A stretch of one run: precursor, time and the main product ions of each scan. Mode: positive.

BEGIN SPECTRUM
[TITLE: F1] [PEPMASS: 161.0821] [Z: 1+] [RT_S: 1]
| m/z | 相対強度 |
| --- | --- |
| 161.0823 | 999 |
| 120.0556 | 738 |
| 93.0451 | 572 |
| 68.0501 | 402 |
| 121.0637 | 209 |
| 119.0606 | 180 |
| 95.0606 | 173 |
| 96.0447 | 171 |
| 134.0710 | 166 |
| 54.0345 | 74 |
| 79.0294 | 70 |
| 111.0558 | 66 |
| 67.0297 | 54 |
| 92.0495 | 52 |
END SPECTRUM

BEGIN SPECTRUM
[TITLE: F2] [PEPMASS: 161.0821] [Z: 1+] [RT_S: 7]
| m/z | 相対強度 |
| --- | --- |
| 161.0822 | 999 |
| 120.0558 | 740 |
| 93.0452 | 544 |
| 68.0501 | 236 |
| 119.0608 | 194 |
| 121.0640 | 193 |
| 95.0607 | 174 |
| 96.0447 | 163 |
| 134.0712 | 159 |
| 54.0345 | 137 |
| 92.0498 | 125 |
| 79.0295 | 65 |
| 107.0606 | 46 |
| 110.0598 | 45 |
END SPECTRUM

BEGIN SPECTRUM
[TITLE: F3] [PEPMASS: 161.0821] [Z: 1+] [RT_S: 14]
| m/z | 相対強度 |
| --- | --- |
| 161.0820 | 999 |
| 120.0557 | 938 |
| 93.0451 | 774 |
| 68.0501 | 321 |
| 121.0640 | 284 |
| 96.0449 | 264 |
| 134.0713 | 228 |
| 95.0608 | 196 |
| 119.0605 | 179 |
| 111.0557 | 140 |
| 79.0295 | 139 |
| 92.0500 | 121 |
| 54.0345 | 119 |
| 108.0559 | 85 |
END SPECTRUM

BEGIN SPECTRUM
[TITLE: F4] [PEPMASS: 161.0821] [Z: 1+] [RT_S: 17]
| m/z | 相対強度 |
| --- | --- |
| 161.0821 | 999 |
| 120.0558 | 779 |
| 93.0451 | 643 |
| 68.0501 | 338 |
| 95.0608 | 221 |
| 119.0602 | 217 |
| 121.0637 | 213 |
| 96.0447 | 190 |
| 134.0710 | 162 |
| 54.0345 | 117 |
| 92.0497 | 73 |
| 79.0295 | 65 |
| 66.0343 | 50 |
| 67.0295 | 45 |
END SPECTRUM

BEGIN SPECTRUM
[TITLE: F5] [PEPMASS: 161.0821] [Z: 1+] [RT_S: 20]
| m/z | 相対強度 |
| --- | --- |
| 161.0824 | 999 |
| 120.0559 | 885 |
| 93.0452 | 563 |
| 121.0640 | 358 |
| 68.0500 | 334 |
| 95.0608 | 215 |
| 96.0448 | 191 |
| 79.0296 | 163 |
| 111.0555 | 101 |
| 134.0713 | 98 |
| 119.0604 | 94 |
| 54.0344 | 77 |
| 108.0561 | 59 |
| 107.0609 | 56 |
END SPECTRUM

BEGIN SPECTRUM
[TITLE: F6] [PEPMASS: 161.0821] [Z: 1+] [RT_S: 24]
| m/z | 相対強度 |
| --- | --- |
| 161.0821 | 999 |
| 120.0557 | 689 |
| 93.0451 | 643 |
| 68.0501 | 336 |
| 121.0639 | 266 |
| 96.0447 | 235 |
| 134.0713 | 226 |
| 54.0344 | 192 |
| 79.0295 | 184 |
| 95.0608 | 164 |
| 119.0607 | 142 |
| 69.0454 | 128 |
| 92.0498 | 58 |
| 67.0298 | 54 |
END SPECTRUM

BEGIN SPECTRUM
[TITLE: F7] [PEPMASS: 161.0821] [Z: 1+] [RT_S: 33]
| m/z | 相対強度 |
| --- | --- |
| 161.0821 | 999 |
| 120.0558 | 922 |
| 93.0451 | 691 |
| 68.0501 | 428 |
| 121.0640 | 362 |
| 96.0447 | 265 |
| 134.0711 | 254 |
| 95.0610 | 239 |
| 119.0605 | 226 |
| 54.0345 | 161 |
| 79.0296 | 136 |
| 92.0499 | 67 |
| 65.0328 | 66 |
| 111.0558 | 65 |
END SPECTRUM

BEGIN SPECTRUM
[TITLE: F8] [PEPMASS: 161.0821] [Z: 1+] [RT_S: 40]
| m/z | 相対強度 |
| --- | --- |
| 161.0823 | 999 |
| 120.0559 | 689 |
| 93.0452 | 543 |
| 68.0501 | 281 |
| 96.0449 | 268 |
| 119.0604 | 250 |
| 121.0636 | 225 |
| 134.0716 | 156 |
| 79.0296 | 141 |
| 69.0452 | 82 |
| 95.0606 | 71 |
| 92.0495 | 52 |
| 54.0345 | 47 |
| 144.0550 | 42 |
END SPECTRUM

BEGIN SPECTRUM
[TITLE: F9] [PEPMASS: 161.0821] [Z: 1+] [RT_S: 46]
| m/z | 相対強度 |
| --- | --- |
| 161.0821 | 999 |
| 120.0558 | 858 |
| 93.0451 | 570 |
| 68.0501 | 353 |
| 121.0639 | 249 |
| 119.0603 | 225 |
| 96.0445 | 218 |
| 134.0713 | 186 |
| 95.0607 | 151 |
| 54.0345 | 107 |
| 92.0497 | 103 |
| 111.0554 | 53 |
| 79.0295 | 53 |
| 67.0298 | 52 |
END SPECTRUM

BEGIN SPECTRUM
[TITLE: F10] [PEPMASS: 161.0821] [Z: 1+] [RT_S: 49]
| m/z | 相対強度 |
| --- | --- |
| 161.0821 | 999 |
| 120.0557 | 780 |
| 121.0637 | 478 |
| 93.0450 | 470 |
| 68.0500 | 230 |
| 134.0712 | 213 |
| 79.0295 | 209 |
| 105.0700 | 169 |
| 96.0447 | 137 |
| 119.0605 | 137 |
| 119.0856 | 134 |
| 95.0607 | 133 |
| 54.0345 | 80 |
| 92.0498 | 78 |
END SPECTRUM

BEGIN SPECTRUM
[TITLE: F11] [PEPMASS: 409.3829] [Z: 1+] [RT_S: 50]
| m/z | 相対強度 |
| --- | --- |
| 95.0858 | 999 |
| 109.1013 | 597 |
| 137.1323 | 557 |
| 81.0703 | 555 |
| 123.1169 | 367 |
| 121.1012 | 332 |
| 149.1323 | 311 |
| 69.0704 | 263 |
| 135.1167 | 253 |
| 231.2105 | 234 |
| 107.0857 | 224 |
| 161.1323 | 155 |
| 133.1012 | 153 |
| 271.2416 | 150 |
END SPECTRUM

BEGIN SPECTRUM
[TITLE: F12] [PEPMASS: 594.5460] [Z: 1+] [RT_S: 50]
| m/z | 相対強度 |
| --- | --- |
| 74.0605 | 999 |
| 294.1483 | 137 |
| 95.0857 | 107 |
| 60.0450 | 101 |
| 81.0702 | 99 |
| 294.2784 | 78 |
| 69.0704 | 69 |
| 312.1593 | 66 |
| 121.1014 | 58 |
| 67.0548 | 56 |
| 83.0858 | 56 |
| 109.1014 | 55 |
| 282.2789 | 55 |
| 135.1170 | 52 |
END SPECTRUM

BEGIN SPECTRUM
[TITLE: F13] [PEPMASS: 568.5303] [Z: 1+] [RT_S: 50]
| m/z | 相対強度 |
| --- | --- |
| 74.0605 | 999 |
| 60.0450 | 665 |
| 95.0858 | 262 |
| 81.0703 | 232 |
| 83.0859 | 170 |
| 282.2790 | 166 |
| 262.2528 | 165 |
| 67.0548 | 164 |
| 121.1013 | 159 |
| 69.0705 | 157 |
| 93.0701 | 151 |
| 109.1013 | 140 |
| 264.2681 | 140 |
| 57.0706 | 135 |
END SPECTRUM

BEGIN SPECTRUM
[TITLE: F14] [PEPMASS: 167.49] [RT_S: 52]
| m/z | 相対強度 |
| --- | --- |
| 134.9199 | 999 |
| 79.0218 | 578 |
| 78.0140 | 336 |
| 152.9305 | 335 |
| 157.0111 | 224 |
| 61.0114 | 224 |
| 150.9511 | 199 |
| 62.9906 | 182 |
| 116.9095 | 176 |
| 90.9482 | 175 |
| 114.9865 | 130 |
| 134.9562 | 127 |
| 71.9300 | 103 |
| 72.9377 | 87 |
END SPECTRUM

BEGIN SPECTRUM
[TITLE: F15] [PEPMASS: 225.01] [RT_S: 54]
| m/z | 相対強度 |
| --- | --- |
| 62.0192 | 999 |
| 165.0067 | 801 |
| 137.0117 | 227 |
| 61.0113 | 221 |
| 71.9299 | 167 |
| 183.0174 | 126 |
| 90.9481 | 107 |
| 155.0223 | 102 |
| 55.9351 | 95 |
| 146.9960 | 94 |
| 64.0149 | 92 |
| 166.0076 | 90 |
| 150.9511 | 83 |
| 72.9378 | 78 |
END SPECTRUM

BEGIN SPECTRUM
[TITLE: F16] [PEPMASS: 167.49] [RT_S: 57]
| m/z | 相対強度 |
| --- | --- |
| 134.9197 | 999 |
| 79.0217 | 550 |
| 157.0109 | 374 |
| 152.9303 | 341 |
| 78.0139 | 288 |
| 61.0113 | 225 |
| 150.9511 | 163 |
| 116.9093 | 158 |
| 90.9481 | 155 |
| 62.9906 | 154 |
| 71.9299 | 100 |
| 134.9560 | 95 |
| 72.9376 | 78 |
| 143.9669 | 70 |
END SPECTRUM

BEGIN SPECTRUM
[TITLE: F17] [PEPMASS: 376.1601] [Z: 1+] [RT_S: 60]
| m/z | 相対強度 |
| --- | --- |
| 147.0441 | 999 |
| 179.0704 | 770 |
| 167.0701 | 644 |
| 85.0289 | 526 |
| 135.0442 | 280 |
| 149.0598 | 275 |
| 137.0602 | 252 |
| 119.0492 | 247 |
| 225.8863 | 156 |
| 127.0389 | 153 |
| 97.0287 | 151 |
| 69.0339 | 133 |
| 151.0753 | 73 |
| 79.0215 | 56 |
END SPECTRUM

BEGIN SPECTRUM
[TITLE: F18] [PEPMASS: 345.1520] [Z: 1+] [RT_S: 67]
| m/z | 相対強度 |
| --- | --- |
| 345.1519 | 999 |
| 203.0524 | 105 |
| 165.0886 | 56 |
| 183.0993 | 49 |
| 137.0595 | 45 |
| 327.1424 | 40 |
END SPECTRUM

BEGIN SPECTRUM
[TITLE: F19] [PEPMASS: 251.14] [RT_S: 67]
| m/z | 相対強度 |
| --- | --- |
| 251.1364 | 999 |
| 233.1262 | 753 |
| 205.0491 | 273 |
| 64.9669 | 237 |
| 233.0445 | 167 |
| 91.0577 | 150 |
| 219.0289 | 143 |
| 234.1287 | 71 |
| 177.0544 | 66 |
| 61.0112 | 52 |
| 191.0346 | 46 |
| 64.9642 | 43 |
| 175.0390 | 39 |
| 234.0494 | 37 |
END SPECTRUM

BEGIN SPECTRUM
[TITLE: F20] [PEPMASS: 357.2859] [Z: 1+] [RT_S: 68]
| m/z | 相対強度 |
| --- | --- |
| 227.1752 | 999 |
| 114.0915 | 821 |
| 244.2018 | 608 |
| 357.2856 | 504 |
| 340.2585 | 361 |
| 131.1178 | 322 |
| 209.1649 | 230 |
| 96.0811 | 156 |
| 322.2488 | 115 |
| 339.2751 | 109 |
| 228.1781 | 88 |
| 226.1912 | 87 |
| 113.1076 | 55 |
| 245.2060 | 50 |
END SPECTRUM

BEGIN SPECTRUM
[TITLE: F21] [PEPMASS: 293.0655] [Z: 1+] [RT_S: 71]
| m/z | 相対強度 |
| --- | --- |
| 219.0652 | 999 |
| 247.0601 | 912 |
| 159.0441 | 911 |
| 221.0445 | 879 |
| 187.0390 | 751 |
| 215.0339 | 747 |
| 193.0496 | 543 |
| 263.0550 | 511 |
| 275.0550 | 479 |
| 85.0289 | 453 |
| 205.0494 | 386 |
| 195.0290 | 371 |
| 233.0441 | 316 |
| 293.0654 | 298 |
END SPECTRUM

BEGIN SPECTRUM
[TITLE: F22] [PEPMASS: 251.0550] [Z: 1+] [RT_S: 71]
| m/z | 相対強度 |
| --- | --- |
| 205.0494 | 999 |
| 233.0443 | 654 |
| 177.0546 | 355 |
| 219.0287 | 341 |
| 191.0338 | 253 |
| 175.0389 | 202 |
| 147.0440 | 115 |
| 206.0531 | 103 |
| 173.0233 | 76 |
| 234.0475 | 70 |
| 119.0493 | 69 |
| 190.0258 | 56 |
| 149.0596 | 51 |
| 145.0283 | 43 |
END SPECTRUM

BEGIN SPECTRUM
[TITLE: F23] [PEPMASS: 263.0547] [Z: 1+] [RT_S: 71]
| m/z | 相対強度 |
| --- | --- |
| 195.0287 | 999 |
| 245.0442 | 436 |
| 175.0389 | 329 |
| 217.0493 | 259 |
| 147.0440 | 196 |
| 230.0208 | 193 |
| 235.0598 | 173 |
| 207.0652 | 144 |
| 189.0545 | 138 |
| 227.0337 | 130 |
| 202.0259 | 107 |
| 220.0364 | 107 |
| 263.0548 | 100 |
| 193.0493 | 94 |
END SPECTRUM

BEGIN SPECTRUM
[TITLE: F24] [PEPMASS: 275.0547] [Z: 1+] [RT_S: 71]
| m/z | 相対強度 |
| --- | --- |
| 159.0440 | 999 |
| 187.0389 | 865 |
| 219.0651 | 821 |
| 233.0442 | 520 |
| 205.0493 | 516 |
| 275.0547 | 514 |
| 247.0599 | 490 |
| 215.0338 | 458 |
| 260.0313 | 404 |
| 204.0415 | 282 |
| 191.0702 | 252 |
| 232.0365 | 249 |
| 216.0410 | 226 |
| 229.0494 | 214 |
END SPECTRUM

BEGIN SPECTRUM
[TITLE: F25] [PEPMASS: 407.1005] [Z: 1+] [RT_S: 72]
| m/z | 相対強度 |
| --- | --- |
| 79.0218 | 999 |
| 233.0444 | 101 |
| 181.0501 | 101 |
| 63.9983 | 100 |
| 209.0443 | 98 |
| 167.0706 | 91 |
| 221.0445 | 45 |
| 263.0552 | 41 |
| 247.0594 | 39 |
| 191.0358 | 33 |
| 313.0217 | 32 |
| 251.0563 | 31 |
| 205.0496 | 31 |
END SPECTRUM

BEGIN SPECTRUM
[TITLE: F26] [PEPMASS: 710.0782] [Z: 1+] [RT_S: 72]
| m/z | 相対強度 |
| --- | --- |
| 322.9846 | 999 |
| 321.9771 | 893 |
| 334.9848 | 481 |
| 418.0197 | 474 |
| 333.9771 | 380 |
| 281.9818 | 156 |
| 307.9614 | 145 |
| 221.0441 | 138 |
| 287.9716 | 113 |
| 400.0104 | 110 |
| 279.9664 | 100 |
| 266.9582 | 97 |
| 339.9876 | 90 |
| 352.9960 | 86 |
END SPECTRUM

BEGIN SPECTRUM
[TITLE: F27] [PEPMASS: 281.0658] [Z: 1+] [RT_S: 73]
| m/z | 相対強度 |
| --- | --- |
| 197.0448 | 999 |
| 175.0393 | 559 |
| 235.0605 | 500 |
| 207.0655 | 454 |
| 245.0448 | 370 |
| 263.0553 | 357 |
| 193.0498 | 323 |
| 153.1000 | 232 |
| 179.0342 | 219 |
| 147.0443 | 187 |
| 217.0497 | 143 |
| 153.0549 | 134 |
| 195.0291 | 130 |
| 179.0704 | 126 |
END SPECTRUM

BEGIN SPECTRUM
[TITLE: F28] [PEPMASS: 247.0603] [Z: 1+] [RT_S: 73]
| m/z | 相対強度 |
| --- | --- |
| 159.0443 | 999 |
| 219.0655 | 958 |
| 187.0392 | 934 |
| 215.0342 | 693 |
| 247.0604 | 638 |
| 204.0421 | 391 |
| 232.0369 | 331 |
| 191.0705 | 235 |
| 205.0494 | 206 |
| 131.0494 | 205 |
| 176.0471 | 174 |
| 229.0502 | 124 |
| 188.0434 | 97 |
| 220.0689 | 94 |
END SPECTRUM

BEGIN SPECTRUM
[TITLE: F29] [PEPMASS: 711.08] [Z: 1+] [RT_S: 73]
| m/z | 相対強度 |
| --- | --- |
| 322.9848 | 999 |
| 334.9851 | 488 |
| 321.9773 | 355 |
| 418.0208 | 201 |
| 333.9778 | 139 |
| 323.9884 | 121 |
| 221.0445 | 95 |
| 307.9621 | 93 |
| 335.9892 | 85 |
| 282.9894 | 82 |
| 401.0151 | 81 |
| 319.9602 | 76 |
| 352.9955 | 74 |
| 266.9597 | 69 |
END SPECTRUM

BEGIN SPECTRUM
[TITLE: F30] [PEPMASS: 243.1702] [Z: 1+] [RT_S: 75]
| m/z | 相対強度 |
| --- | --- |
| 114.0915 | 999 |
| 85.0652 | 392 |
| 113.0599 | 290 |
| 131.1179 | 148 |
| 115.0949 | 55 |
| 208.1331 | 38 |
END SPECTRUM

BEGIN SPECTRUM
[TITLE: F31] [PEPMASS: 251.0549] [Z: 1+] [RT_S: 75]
| m/z | 相対強度 |
| --- | --- |
| 205.0495 | 999 |
| 233.0444 | 669 |
| 219.0288 | 340 |
| 177.0546 | 339 |
| 191.0338 | 292 |
| 175.0388 | 202 |
| 147.0440 | 132 |
| 206.0530 | 115 |
| 173.0232 | 80 |
| 234.0478 | 78 |
| 190.0259 | 61 |
| 119.0494 | 59 |
| 149.0597 | 45 |
| 145.0286 | 43 |
END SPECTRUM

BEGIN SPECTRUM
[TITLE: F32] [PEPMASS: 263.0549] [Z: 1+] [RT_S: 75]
| m/z | 相対強度 |
| --- | --- |
| 195.0288 | 999 |
| 245.0442 | 365 |
| 175.0389 | 325 |
| 217.0496 | 257 |
| 147.0440 | 208 |
| 235.0598 | 165 |
| 230.0211 | 137 |
| 263.0545 | 128 |
| 207.0656 | 119 |
| 227.0337 | 115 |
| 220.0372 | 112 |
| 189.0551 | 108 |
| 248.0325 | 90 |
| 202.0257 | 87 |
END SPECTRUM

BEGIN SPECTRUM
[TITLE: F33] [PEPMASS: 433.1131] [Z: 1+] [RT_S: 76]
| m/z | 相対強度 |
| --- | --- |
| 107.0494 | 999 |
| 309.0753 | 347 |
| 165.0182 | 306 |
| 219.0286 | 303 |
| 281.0806 | 271 |
| 177.0181 | 267 |
| 231.0286 | 253 |
| 267.0651 | 175 |
| 183.0287 | 158 |
| 249.0393 | 155 |
| 239.0699 | 149 |
| 173.0233 | 132 |
| 301.0701 | 129 |
| 139.0386 | 118 |
END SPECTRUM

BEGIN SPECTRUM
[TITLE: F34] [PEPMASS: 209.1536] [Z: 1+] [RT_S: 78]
| m/z | 相対強度 |
| --- | --- |
| 121.1013 | 999 |
| 83.0496 | 858 |
| 167.1430 | 567 |
| 55.0549 | 425 |
| 107.0857 | 327 |
| 83.0860 | 320 |
| 151.1117 | 283 |
| 163.1479 | 216 |
| 109.1014 | 211 |
| 177.0183 | 203 |
| 203.9381 | 193 |
| 209.1533 | 149 |
| 123.1169 | 143 |
| 95.0495 | 143 |
END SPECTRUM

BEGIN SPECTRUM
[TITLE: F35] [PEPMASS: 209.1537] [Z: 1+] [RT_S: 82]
| m/z | 相対強度 |
| --- | --- |
| 121.1013 | 999 |
| 83.0496 | 421 |
| 167.1430 | 310 |
| 107.0859 | 287 |
| 55.0550 | 257 |
| 83.0860 | 239 |
| 163.1482 | 228 |
| 203.9385 | 208 |
| 95.0495 | 185 |
| 151.1117 | 169 |
| 109.1014 | 137 |
| 93.0702 | 120 |
| 153.0910 | 114 |
| 100.1124 | 103 |
END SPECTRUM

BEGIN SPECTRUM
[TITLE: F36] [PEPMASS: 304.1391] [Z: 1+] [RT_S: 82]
| m/z | 相対強度 |
| --- | --- |
| 184.0968 | 999 |
| 142.0862 | 928 |
| 85.0289 | 706 |
| 97.0287 | 479 |
| 114.0916 | 191 |
| 69.0705 | 180 |
| 208.0965 | 174 |
| 109.0286 | 141 |
| 127.0389 | 127 |
| 71.0861 | 117 |
| 69.0342 | 109 |
| 103.0393 | 93 |
| 250.1074 | 85 |
| 60.0450 | 85 |
END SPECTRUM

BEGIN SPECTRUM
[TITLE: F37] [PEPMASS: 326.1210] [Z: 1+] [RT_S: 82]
| m/z | 相対強度 |
| --- | --- |
| 326.1206 | 999 |
| 89.0601 | 517 |
| 133.0859 | 138 |
| 86.0691 | 34 |
| 122.8692 | 33 |
END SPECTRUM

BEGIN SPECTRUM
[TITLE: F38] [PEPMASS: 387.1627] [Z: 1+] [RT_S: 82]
| m/z | 相対強度 |
| --- | --- |
| 387.1625 | 999 |
| 225.1098 | 181 |
| 207.1007 | 12 |
| 203.0520 | 10 |
| 183.9818 | 8 |
| 276.0726 | 8 |
| 87.8715 | 8 |
| 89.0599 | 8 |
| 119.9488 | 7 |
END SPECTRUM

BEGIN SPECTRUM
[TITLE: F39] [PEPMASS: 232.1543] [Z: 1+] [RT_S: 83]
| m/z | 相対強度 |
| --- | --- |
| 114.0915 | 999 |
| 214.1437 | 299 |
| 132.1018 | 184 |
| 55.0549 | 58 |
| 115.0950 | 49 |
| 101.0599 | 49 |
| 96.0811 | 44 |
| 115.0755 | 39 |
| 69.0704 | 35 |
END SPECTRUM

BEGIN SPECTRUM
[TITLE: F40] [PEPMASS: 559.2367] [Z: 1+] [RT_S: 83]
| m/z | 相対強度 |
| --- | --- |
| 559.2361 | 999 |
| 335.0961 | 137 |
| 427.1938 | 102 |
| 247.1316 | 96 |
| 177.8672 | 15 |
| 265.1427 | 15 |
| 114.0770 | 15 |
| 79.9182 | 15 |
| 338.3860 | 13 |
| 381.7283 | 13 |
| 242.0369 | 12 |
| 108.9085 | 12 |
| 57.9595 | 11 |
END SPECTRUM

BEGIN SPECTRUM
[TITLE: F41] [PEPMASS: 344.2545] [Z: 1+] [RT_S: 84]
| m/z | 相対強度 |
| --- | --- |
| 114.0915 | 999 |
| 227.1752 | 323 |
| 131.1179 | 179 |
| 326.2438 | 146 |
| 244.2019 | 129 |
| 327.2260 | 126 |
| 228.1595 | 119 |
| 89.0602 | 66 |
| 96.0811 | 59 |
| 214.1437 | 41 |
| 115.0947 | 34 |
END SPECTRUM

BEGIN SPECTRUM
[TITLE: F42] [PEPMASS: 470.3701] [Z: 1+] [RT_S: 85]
| m/z | 相対強度 |
| --- | --- |
| 114.0915 | 999 |
| 227.1752 | 837 |
| 470.3704 | 503 |
| 244.2014 | 488 |
| 357.2860 | 478 |
| 209.1649 | 433 |
| 340.2595 | 424 |
| 322.2484 | 354 |
| 453.3446 | 262 |
| 452.3590 | 221 |
| 96.0812 | 207 |
| 131.1178 | 199 |
| 339.2755 | 166 |
| 226.1915 | 161 |
END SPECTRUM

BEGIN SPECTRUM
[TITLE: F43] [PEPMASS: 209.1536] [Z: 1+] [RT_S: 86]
| m/z | 相対強度 |
| --- | --- |
| 121.1013 | 999 |
| 83.0496 | 558 |
| 167.1429 | 414 |
| 107.0857 | 340 |
| 95.0495 | 316 |
| 55.0549 | 307 |
| 203.9383 | 278 |
| 83.0859 | 254 |
| 151.1116 | 242 |
| 163.1480 | 230 |
| 109.1013 | 158 |
| 93.0703 | 138 |
| 153.0909 | 125 |
| 209.1534 | 114 |
END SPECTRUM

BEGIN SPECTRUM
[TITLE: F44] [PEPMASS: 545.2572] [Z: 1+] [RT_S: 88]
| m/z | 相対強度 |
| --- | --- |
| 545.2570 | 999 |
| 335.0951 | 147 |
| 413.2143 | 39 |
| 275.0735 | 28 |
| 414.2139 | 11 |
| 336.0993 | 9 |
| 185.0298 | 9 |
| 131.1608 | 6 |
| 465.2729 | 6 |
END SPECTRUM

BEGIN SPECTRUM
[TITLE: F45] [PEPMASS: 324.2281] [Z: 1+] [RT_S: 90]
| m/z | 相対強度 |
| --- | --- |
| 152.1069 | 999 |
| 194.1176 | 889 |
| 114.0915 | 487 |
| 176.1069 | 430 |
| 131.1178 | 168 |
| 193.1332 | 125 |
| 166.1220 | 119 |
| 98.0605 | 110 |
| 110.0605 | 108 |
| 263.9419 | 103 |
| 195.1211 | 75 |
| 153.1107 | 73 |
| 246.9381 | 69 |
| 228.9285 | 68 |
END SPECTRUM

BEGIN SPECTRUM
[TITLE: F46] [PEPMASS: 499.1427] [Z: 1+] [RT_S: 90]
| m/z | 相対強度 |
| --- | --- |
| 347.0951 | 999 |
| 499.1413 | 699 |
| 348.0988 | 75 |
| 259.0796 | 48 |
| 287.0729 | 46 |
| 318.1357 | 46 |
| 71.0768 | 44 |
| 92.9952 | 40 |
| 51.0038 | 37 |
| 72.9884 | 36 |
END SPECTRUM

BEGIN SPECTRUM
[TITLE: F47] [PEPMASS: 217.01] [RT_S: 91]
| m/z | 相対強度 |
| --- | --- |
| 157.0109 | 999 |
| 61.0114 | 130 |
| 144.0806 | 102 |
| 139.0001 | 41 |
END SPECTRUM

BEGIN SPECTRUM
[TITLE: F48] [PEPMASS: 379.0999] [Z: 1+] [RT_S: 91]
| m/z | 相対強度 |
| --- | --- |
| 185.0419 | 999 |
| 217.0467 | 168 |
| 379.0990 | 112 |
END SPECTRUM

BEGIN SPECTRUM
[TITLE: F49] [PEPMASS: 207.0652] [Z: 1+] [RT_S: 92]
| m/z | 相対強度 |
| --- | --- |
| 119.0493 | 999 |
| 175.0389 | 886 |
| 147.0440 | 862 |
| 91.0546 | 372 |
| 192.0416 | 348 |
| 207.0653 | 323 |
| 178.0862 | 155 |
| 157.0394 | 106 |
| 179.0703 | 99 |
| 176.0423 | 82 |
| 120.0526 | 69 |
| 148.0475 | 66 |
| 184.9690 | 61 |
| 164.0465 | 49 |
END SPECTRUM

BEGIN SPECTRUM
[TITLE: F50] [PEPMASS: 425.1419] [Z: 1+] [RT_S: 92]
| m/z | 相対強度 |
| --- | --- |
| 425.1365 | 999 |
| 263.0547 | 108 |
| 293.0994 | 65 |
| 274.7856 | 35 |
| 256.1095 | 35 |
| 134.0647 | 30 |
| 73.0483 | 27 |
END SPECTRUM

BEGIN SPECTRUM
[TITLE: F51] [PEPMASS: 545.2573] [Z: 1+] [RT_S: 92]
| m/z | 相対強度 |
| --- | --- |
| 545.2569 | 999 |
| 335.0946 | 164 |
| 413.2144 | 65 |
| 64.0152 | 29 |
| 275.0742 | 24 |
| 64.0114 | 18 |
| 336.0983 | 12 |
| 185.0290 | 6 |
| 414.2155 | 6 |
END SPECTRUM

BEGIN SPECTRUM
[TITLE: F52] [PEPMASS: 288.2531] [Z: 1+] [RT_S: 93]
| m/z | 相対強度 |
| --- | --- |
| 288.2532 | 999 |
| 102.0917 | 382 |
| 184.1696 | 354 |
| 202.1801 | 330 |
| 62.0607 | 274 |
| 188.1644 | 208 |
| 69.0703 | 78 |
| 84.0812 | 57 |
| 148.1331 | 47 |
| 123.1167 | 27 |
| 185.1731 | 26 |
| 128.1072 | 23 |
| 203.1835 | 21 |
| 146.1175 | 20 |
END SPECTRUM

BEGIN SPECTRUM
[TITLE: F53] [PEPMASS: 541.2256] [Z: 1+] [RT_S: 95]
| m/z | 相対強度 |
| --- | --- |
| 541.2256 | 999 |
| 409.1830 | 114 |
| 335.0948 | 69 |
| 417.1365 | 32 |
| 410.1863 | 18 |
| 317.0857 | 13 |
| 523.2139 | 11 |
| 219.1019 | 7 |
| 418.1385 | 5 |
| 275.0731 | 5 |
END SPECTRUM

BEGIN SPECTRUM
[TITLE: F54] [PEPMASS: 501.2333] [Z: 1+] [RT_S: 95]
| m/z | 相対強度 |
| --- | --- |
| 125.0598 | 999 |
| 207.1378 | 948 |
| 85.0289 | 659 |
| 97.0288 | 611 |
| 123.1170 | 543 |
| 69.0341 | 409 |
| 115.0392 | 371 |
| 225.1481 | 222 |
| 109.1014 | 214 |
| 239.0913 | 164 |
| 57.0342 | 147 |
| 321.1703 | 113 |
| 189.1275 | 103 |
| 139.0753 | 101 |
END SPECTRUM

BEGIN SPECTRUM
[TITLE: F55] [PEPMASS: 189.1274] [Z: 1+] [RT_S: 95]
| m/z | 相対強度 |
| --- | --- |
| 189.1274 | 999 |
| 171.1168 | 585 |
| 156.0934 | 301 |
| 147.1169 | 284 |
| 145.1013 | 174 |
| 119.0857 | 172 |
| 174.1036 | 130 |
| 105.0703 | 124 |
| 159.1169 | 110 |
| 147.0806 | 104 |
| 143.0857 | 85 |
| 69.0341 | 69 |
| 133.1008 | 67 |
| 144.9473 | 67 |
END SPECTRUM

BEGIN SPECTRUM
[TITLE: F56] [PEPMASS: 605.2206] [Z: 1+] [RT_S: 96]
| m/z | 相対強度 |
| --- | --- |
| 605.2193 | 999 |
| 443.1685 | 764 |
| 283.1219 | 313 |
| 427.1317 | 226 |
| 301.1321 | 206 |
| 442.1599 | 116 |
| 427.1638 | 98 |
| 444.1705 | 87 |
| 488.9253 | 71 |
| 439.1694 | 69 |
| 428.1400 | 65 |
| 448.2517 | 57 |
| 51.9348 | 57 |
| 154.9682 | 55 |
END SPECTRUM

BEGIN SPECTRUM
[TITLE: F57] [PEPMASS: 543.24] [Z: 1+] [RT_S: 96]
| m/z | 相対強度 |
| --- | --- |
| 543.2405 | 999 |
| 335.0943 | 116 |
| 525.2300 | 54 |
| 411.1962 | 43 |
| 410.1866 | 15 |
| 185.0294 | 15 |
| 336.0979 | 12 |
| 275.0729 | 11 |
| 526.2319 | 10 |
| 393.1762 | 6 |
END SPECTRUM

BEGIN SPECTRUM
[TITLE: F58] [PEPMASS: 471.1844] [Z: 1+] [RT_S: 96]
| m/z | 相対強度 |
| --- | --- |
| 471.1793 | 999 |
| 234.0861 | 836 |
| 259.0787 | 245 |
| 441.1721 | 158 |
| 185.0419 | 156 |
| 235.0916 | 142 |
| 277.1027 | 116 |
| 113.0206 | 114 |
| 201.0359 | 103 |
| 440.1602 | 82 |
| 203.0516 | 76 |
| 112.0130 | 35 |
| 219.0619 | 35 |
| 114.0911 | 34 |
END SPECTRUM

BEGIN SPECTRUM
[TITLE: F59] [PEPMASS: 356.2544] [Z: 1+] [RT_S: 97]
| m/z | 相対強度 |
| --- | --- |
| 114.0915 | 999 |
| 208.1331 | 175 |
| 227.1752 | 123 |
| 131.1180 | 108 |
| 85.0652 | 98 |
| 113.0599 | 74 |
| 96.0811 | 67 |
| 190.1223 | 47 |
| 244.2017 | 45 |
| 113.1074 | 33 |
| 115.0948 | 31 |
END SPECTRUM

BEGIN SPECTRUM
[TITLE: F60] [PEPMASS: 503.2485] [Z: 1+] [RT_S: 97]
| m/z | 相対強度 |
| --- | --- |
| 109.0651 | 999 |
| 85.0288 | 399 |
| 191.1428 | 364 |
| 135.0805 | 289 |
| 115.0392 | 190 |
| 73.0288 | 161 |
| 133.0498 | 158 |
| 97.0288 | 140 |
| 57.0341 | 139 |
| 123.0809 | 43 |
| 127.0390 | 40 |
| 145.0497 | 38 |
| 110.0686 | 38 |
| 69.0339 | 34 |
END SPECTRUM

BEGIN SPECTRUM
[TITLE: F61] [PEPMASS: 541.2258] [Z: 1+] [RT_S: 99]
| m/z | 相対強度 |
| --- | --- |
| 541.2255 | 999 |
| 409.1823 | 101 |
| 335.0953 | 42 |
| 417.1357 | 37 |
| 317.0852 | 19 |
| 410.1856 | 15 |
| 229.1201 | 13 |
| 247.1294 | 7 |
| 409.2307 | 6 |
END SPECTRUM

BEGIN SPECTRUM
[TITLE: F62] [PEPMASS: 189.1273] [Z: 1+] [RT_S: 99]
| m/z | 相対強度 |
| --- | --- |
| 189.1273 | 999 |
| 171.1167 | 811 |
| 156.0933 | 328 |
| 147.1167 | 221 |
| 145.1012 | 204 |
| 159.1169 | 162 |
| 119.0856 | 134 |
| 174.1039 | 92 |
| 147.0803 | 88 |
| 172.1201 | 78 |
| 105.0702 | 71 |
| 69.0342 | 51 |
| 131.0856 | 50 |
| 143.0855 | 49 |
END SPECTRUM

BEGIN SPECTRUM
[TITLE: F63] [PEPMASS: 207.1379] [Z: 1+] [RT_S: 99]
| m/z | 相対強度 |
| --- | --- |
| 207.1379 | 999 |
| 189.1275 | 979 |
| 147.1168 | 952 |
| 95.0859 | 888 |
| 123.0806 | 836 |
| 149.0961 | 770 |
| 119.0857 | 719 |
| 85.0289 | 672 |
| 123.1169 | 519 |
| 105.0702 | 475 |
| 121.1014 | 446 |
| 107.0858 | 344 |
| 161.1325 | 319 |
| 145.1013 | 287 |
END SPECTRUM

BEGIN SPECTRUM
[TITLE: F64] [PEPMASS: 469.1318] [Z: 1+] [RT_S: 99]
| m/z | 相対強度 |
| --- | --- |
| 317.0844 | 999 |
| 469.1315 | 800 |
| 318.0866 | 118 |
| 229.0684 | 114 |
| 337.0882 | 108 |
| 175.0369 | 107 |
| 185.0421 | 65 |
END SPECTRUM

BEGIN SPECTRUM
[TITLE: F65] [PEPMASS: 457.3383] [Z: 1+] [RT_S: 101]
| m/z | 相対強度 |
| --- | --- |
| 114.0915 | 999 |
| 227.1752 | 417 |
| 244.2017 | 187 |
| 228.1595 | 179 |
| 439.3274 | 153 |
| 340.2592 | 141 |
| 131.1179 | 135 |
| 96.0812 | 98 |
| 209.1652 | 89 |
| 440.3116 | 87 |
| 357.2848 | 78 |
| 327.2274 | 78 |
| 226.1905 | 71 |
| 341.2394 | 42 |
END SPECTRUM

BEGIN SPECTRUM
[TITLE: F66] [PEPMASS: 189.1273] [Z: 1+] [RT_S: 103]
| m/z | 相対強度 |
| --- | --- |
| 189.1273 | 999 |
| 171.1167 | 834 |
| 156.0933 | 308 |
| 145.1011 | 206 |
| 147.1169 | 199 |
| 119.0856 | 165 |
| 159.1167 | 142 |
| 174.1040 | 85 |
| 144.9471 | 63 |
| 105.0704 | 59 |
| 172.1197 | 59 |
| 147.0806 | 56 |
| 69.0342 | 55 |
| 143.0856 | 50 |
END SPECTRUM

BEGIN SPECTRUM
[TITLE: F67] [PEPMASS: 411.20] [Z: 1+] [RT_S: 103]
| m/z | 相対強度 |
| --- | --- |
| 411.1989 | 999 |
| 393.1872 | 133 |
| 156.1392 | 24 |
| 321.1327 | 20 |
| 232.7733 | 19 |
| 203.0536 | 18 |
| 257.1316 | 17 |
| 56.9125 | 16 |
END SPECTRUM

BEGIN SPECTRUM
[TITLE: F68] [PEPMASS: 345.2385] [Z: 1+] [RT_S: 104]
| m/z | 相対強度 |
| --- | --- |
| 114.0915 | 999 |
| 228.1593 | 569 |
| 327.2276 | 214 |
| 245.1857 | 175 |
| 132.1018 | 135 |
| 227.1756 | 92 |
| 96.0812 | 63 |
| 229.1626 | 51 |
| 115.0950 | 38 |
| 55.0548 | 31 |
| 328.2298 | 30 |
END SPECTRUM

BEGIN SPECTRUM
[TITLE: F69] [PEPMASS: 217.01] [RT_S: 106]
| m/z | 相対強度 |
| --- | --- |
| 157.0109 | 999 |
| 63.9321 | 161 |
| 61.0113 | 105 |
| 139.0001 | 62 |
| 79.0217 | 36 |
| 174.9850 | 35 |
END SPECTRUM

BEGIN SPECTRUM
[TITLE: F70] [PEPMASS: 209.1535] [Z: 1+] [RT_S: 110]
| m/z | 相対強度 |
| --- | --- |
| 133.1011 | 999 |
| 173.1324 | 557 |
| 121.1013 | 521 |
| 203.9381 | 504 |
| 131.0855 | 387 |
| 107.0858 | 376 |
| 71.0497 | 361 |
| 93.0702 | 360 |
| 149.0960 | 336 |
| 109.1014 | 336 |
| 109.0650 | 299 |
| 191.1430 | 287 |
| 105.0702 | 259 |
| 209.1530 | 258 |
END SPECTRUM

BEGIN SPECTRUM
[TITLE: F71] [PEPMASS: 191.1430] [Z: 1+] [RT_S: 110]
| m/z | 相対強度 |
| --- | --- |
| 191.1428 | 999 |
| 133.1011 | 921 |
| 173.1323 | 720 |
| 131.0855 | 625 |
| 121.1013 | 533 |
| 117.0700 | 486 |
| 107.0858 | 461 |
| 95.0495 | 458 |
| 105.0701 | 417 |
| 109.0650 | 415 |
| 147.1167 | 385 |
| 109.1013 | 380 |
| 69.0704 | 379 |
| 135.0803 | 347 |
END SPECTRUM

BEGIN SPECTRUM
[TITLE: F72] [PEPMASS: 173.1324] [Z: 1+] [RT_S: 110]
| m/z | 相対強度 |
| --- | --- |
| 173.1324 | 999 |
| 131.0855 | 350 |
| 145.1011 | 180 |
| 158.1088 | 162 |
| 119.0857 | 49 |
| 132.0887 | 31 |
| 144.0931 | 25 |
| 117.0701 | 23 |
| 67.0546 | 21 |
| 105.0702 | 21 |
| 149.9402 | 20 |
| 81.0703 | 20 |
| 143.0849 | 17 |
| 91.0545 | 16 |
END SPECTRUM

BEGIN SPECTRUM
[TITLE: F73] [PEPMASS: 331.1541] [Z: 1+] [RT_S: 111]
| m/z | 相対強度 |
| --- | --- |
| 151.0753 | 999 |
| 137.0597 | 883 |
| 227.1065 | 657 |
| 189.0911 | 369 |
| 163.0752 | 326 |
| 253.0862 | 288 |
| 253.1225 | 267 |
| 255.1021 | 252 |
| 195.0806 | 222 |
| 221.0601 | 210 |
| 267.1013 | 177 |
| 149.0596 | 173 |
| 157.0649 | 158 |
| 285.1118 | 157 |
END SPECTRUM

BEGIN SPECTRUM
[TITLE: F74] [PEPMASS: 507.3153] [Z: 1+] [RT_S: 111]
| m/z | 相対強度 |
| --- | --- |
| 507.3159 | 999 |
| 379.2682 | 218 |
| 205.0474 | 217 |
| 293.0996 | 143 |
| 64.9368 | 142 |
| 307.1160 | 92 |
| 206.0532 | 31 |
| 64.9344 | 26 |
| 376.2312 | 23 |
| 163.0968 | 22 |
| 463.5534 | 22 |
| 240.1205 | 21 |
| 380.2672 | 20 |
| 193.8249 | 19 |
END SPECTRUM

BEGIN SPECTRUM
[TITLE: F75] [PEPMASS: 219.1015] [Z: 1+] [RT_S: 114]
| m/z | 相対強度 |
| --- | --- |
| 189.0910 | 999 |
| 174.0675 | 445 |
| 219.1014 | 416 |
| 201.0909 | 383 |
| 159.0804 | 274 |
| 131.0855 | 263 |
| 157.0648 | 188 |
| 141.0698 | 161 |
| 169.0645 | 141 |
| 129.0700 | 137 |
| 175.0748 | 129 |
| 190.0942 | 110 |
| 186.0675 | 108 |
| 158.0729 | 70 |
END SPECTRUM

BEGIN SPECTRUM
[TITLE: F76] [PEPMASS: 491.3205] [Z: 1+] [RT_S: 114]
| m/z | 相対強度 |
| --- | --- |
| 491.3208 | 999 |
| 63.6992 | 115 |
| 63.6955 | 28 |
| 408.0482 | 7 |
| 136.8616 | 6 |
END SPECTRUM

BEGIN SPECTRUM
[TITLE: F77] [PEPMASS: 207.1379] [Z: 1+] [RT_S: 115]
| m/z | 相対強度 |
| --- | --- |
| 85.0288 | 999 |
| 123.1169 | 861 |
| 207.1378 | 477 |
| 149.0961 | 318 |
| 109.1014 | 204 |
| 189.1272 | 198 |
| 147.1166 | 181 |
| 121.1014 | 177 |
| 107.0857 | 161 |
| 147.0805 | 148 |
| 119.0856 | 107 |
| 125.0598 | 106 |
| 184.9694 | 105 |
| 105.0700 | 87 |
END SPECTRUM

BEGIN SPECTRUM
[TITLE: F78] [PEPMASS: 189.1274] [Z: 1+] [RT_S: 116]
| m/z | 相対強度 |
| --- | --- |
| 189.1273 | 999 |
| 171.1167 | 722 |
| 156.0933 | 299 |
| 147.1167 | 292 |
| 145.1011 | 202 |
| 119.0857 | 145 |
| 159.1168 | 141 |
| 105.0701 | 107 |
| 147.0802 | 93 |
| 174.1038 | 85 |
| 172.1199 | 75 |
| 133.1012 | 63 |
| 131.0856 | 61 |
| 161.1323 | 50 |
END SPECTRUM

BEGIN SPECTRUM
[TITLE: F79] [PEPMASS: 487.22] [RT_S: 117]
| m/z | 相対強度 |
| --- | --- |
| 487.2144 | 999 |
| 335.0958 | 109 |
| 185.0420 | 86 |
| 324.0236 | 83 |
| 355.1723 | 69 |
| 361.0269 | 19 |
| 325.0313 | 18 |
| 114.0914 | 17 |
| 182.7773 | 11 |
| 105.9245 | 10 |
| 457.3944 | 10 |
| 438.7546 | 10 |
| 173.1111 | 9 |
| 115.0961 | 9 |
END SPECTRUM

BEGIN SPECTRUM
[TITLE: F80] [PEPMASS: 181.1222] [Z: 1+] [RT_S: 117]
| m/z | 相対強度 |
| --- | --- |
| 163.1116 | 999 |
| 125.0598 | 535 |
| 181.1222 | 301 |
| 83.0496 | 197 |
| 57.0706 | 163 |
| 121.1012 | 134 |
| 84.9602 | 105 |
| 97.0651 | 85 |
| 107.0857 | 79 |
| 164.1151 | 77 |
| 145.1010 | 77 |
| 157.0106 | 74 |
| 95.0495 | 69 |
| 135.1166 | 56 |
END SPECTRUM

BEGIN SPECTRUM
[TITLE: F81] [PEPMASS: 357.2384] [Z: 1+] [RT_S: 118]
| m/z | 相対強度 |
| --- | --- |
| 114.0915 | 999 |
| 228.1593 | 237 |
| 85.0652 | 228 |
| 208.1331 | 223 |
| 113.0599 | 151 |
| 132.1019 | 104 |
| 96.0811 | 103 |
| 227.1751 | 79 |
| 245.1856 | 76 |
| 190.1225 | 62 |
| 115.0949 | 36 |
END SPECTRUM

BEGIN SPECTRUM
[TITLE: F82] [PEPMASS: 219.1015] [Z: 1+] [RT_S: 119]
| m/z | 相対強度 |
| --- | --- |
| 189.0908 | 999 |
| 174.0674 | 453 |
| 201.0908 | 425 |
| 219.1014 | 411 |
| 159.0804 | 307 |
| 131.0854 | 274 |
| 157.0647 | 210 |
| 141.0697 | 143 |
| 129.0699 | 137 |
| 169.0645 | 134 |
| 175.0742 | 124 |
| 186.0674 | 112 |
| 190.0942 | 102 |
| 192.9616 | 91 |
END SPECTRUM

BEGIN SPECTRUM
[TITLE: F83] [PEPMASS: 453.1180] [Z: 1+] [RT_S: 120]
| m/z | 相対強度 |
| --- | --- |
| 191.0338 | 999 |
| 123.0442 | 219 |
| 137.0233 | 165 |
| 163.0387 | 111 |
| 165.0546 | 100 |
| 147.0439 | 86 |
| 192.0374 | 74 |
| 259.0600 | 62 |
| 207.0657 | 55 |
| 114.0915 | 43 |
| 271.0599 | 40 |
| 221.0444 | 40 |
| 301.0696 | 38 |
| 228.1595 | 34 |
END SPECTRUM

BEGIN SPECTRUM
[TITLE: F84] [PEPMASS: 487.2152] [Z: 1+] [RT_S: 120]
| m/z | 相対強度 |
| --- | --- |
| 487.2145 | 999 |
| 335.0935 | 104 |
| 355.1726 | 45 |
| 368.3821 | 9 |
| 275.0751 | 9 |
| 247.9069 | 8 |
| 179.7916 | 8 |
| 204.1011 | 7 |
| 60.9397 | 7 |
END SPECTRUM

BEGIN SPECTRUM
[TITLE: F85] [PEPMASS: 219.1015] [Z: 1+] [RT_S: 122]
| m/z | 相対強度 |
| --- | --- |
| 189.0910 | 999 |
| 219.1016 | 452 |
| 174.0676 | 446 |
| 201.0909 | 442 |
| 159.0805 | 321 |
| 131.0856 | 300 |
| 157.0648 | 178 |
| 141.0698 | 175 |
| 169.0647 | 148 |
| 186.0676 | 144 |
| 175.0749 | 132 |
| 129.0700 | 117 |
| 190.0945 | 100 |
| 63.9988 | 88 |
END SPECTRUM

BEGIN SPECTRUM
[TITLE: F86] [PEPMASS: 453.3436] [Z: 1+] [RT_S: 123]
| m/z | 相対強度 |
| --- | --- |
| 209.1647 | 999 |
| 210.1490 | 766 |
| 100.1124 | 756 |
| 453.3433 | 573 |
| 226.1909 | 289 |
| 114.0915 | 250 |
| 435.3323 | 217 |
| 326.2796 | 202 |
| 191.0336 | 177 |
| 336.2258 | 152 |
| 182.1540 | 143 |
| 228.1591 | 130 |
| 83.0858 | 81 |
| 211.1517 | 74 |
END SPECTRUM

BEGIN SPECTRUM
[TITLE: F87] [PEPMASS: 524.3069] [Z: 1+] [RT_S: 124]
| m/z | 相対強度 |
| --- | --- |
| 177.1641 | 999 |
| 121.1012 | 773 |
| 85.0290 | 596 |
| 107.0856 | 462 |
| 97.0286 | 350 |
| 95.0860 | 325 |
| 135.1169 | 273 |
| 137.1323 | 251 |
| 73.0287 | 211 |
| 115.0390 | 132 |
| 127.0389 | 119 |
| 57.0342 | 118 |
| 69.0338 | 98 |
| 93.0700 | 87 |
END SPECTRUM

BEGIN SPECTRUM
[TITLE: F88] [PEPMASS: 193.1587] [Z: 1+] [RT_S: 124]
| m/z | 相対強度 |
| --- | --- |
| 193.1587 | 999 |
| 175.1480 | 666 |
| 107.0858 | 627 |
| 135.1168 | 604 |
| 133.1012 | 400 |
| 95.0859 | 360 |
| 109.1015 | 330 |
| 123.0805 | 309 |
| 109.0650 | 291 |
| 123.1169 | 291 |
| 119.0857 | 283 |
| 83.0496 | 274 |
| 121.1014 | 252 |
| 81.0704 | 227 |
END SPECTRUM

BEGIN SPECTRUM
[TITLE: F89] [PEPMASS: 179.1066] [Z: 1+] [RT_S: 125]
| m/z | 相対強度 |
| --- | --- |
| 179.1065 | 999 |
| 133.1011 | 548 |
| 107.0857 | 319 |
| 161.0959 | 248 |
| 134.9561 | 192 |
| 150.9509 | 175 |
| 93.0703 | 112 |
| 105.0702 | 95 |
| 157.0108 | 74 |
| 152.9665 | 73 |
| 174.9848 | 68 |
| 119.0856 | 64 |
| 121.0649 | 57 |
| 61.0113 | 55 |
END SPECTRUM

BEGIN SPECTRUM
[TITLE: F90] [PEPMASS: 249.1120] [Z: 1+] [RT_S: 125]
| m/z | 相対強度 |
| --- | --- |
| 249.1118 | 999 |
| 159.0803 | 746 |
| 187.0751 | 585 |
| 204.0780 | 333 |
| 189.0908 | 292 |
| 131.0855 | 292 |
| 161.0960 | 251 |
| 129.0698 | 216 |
| 231.1014 | 207 |
| 147.1168 | 187 |
| 157.0648 | 170 |
| 171.0801 | 168 |
| 216.0781 | 142 |
| 143.0853 | 102 |
END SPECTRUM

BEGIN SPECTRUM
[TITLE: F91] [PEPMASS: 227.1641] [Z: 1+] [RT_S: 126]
| m/z | 相対強度 |
| --- | --- |
| 95.0495 | 999 |
| 153.0910 | 406 |
| 99.0807 | 373 |
| 133.1011 | 316 |
| 121.1014 | 230 |
| 107.0858 | 210 |
| 71.0497 | 206 |
| 125.0962 | 204 |
| 109.0651 | 197 |
| 127.0754 | 188 |
| 99.0443 | 187 |
| 171.1017 | 183 |
| 173.1324 | 168 |
| 139.1116 | 166 |
END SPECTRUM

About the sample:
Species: Euphorbiaceae
Mass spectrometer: Q-Exactive Plus
Preparation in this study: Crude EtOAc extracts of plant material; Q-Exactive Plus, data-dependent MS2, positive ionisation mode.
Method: Q-Exactive Plus, ddMS2, positive mode
Extract: ethyl acetate
Setting: New Caledonia
Material: plant crude extract
Project: New Caledonian Euphorbiaceae part1
Repository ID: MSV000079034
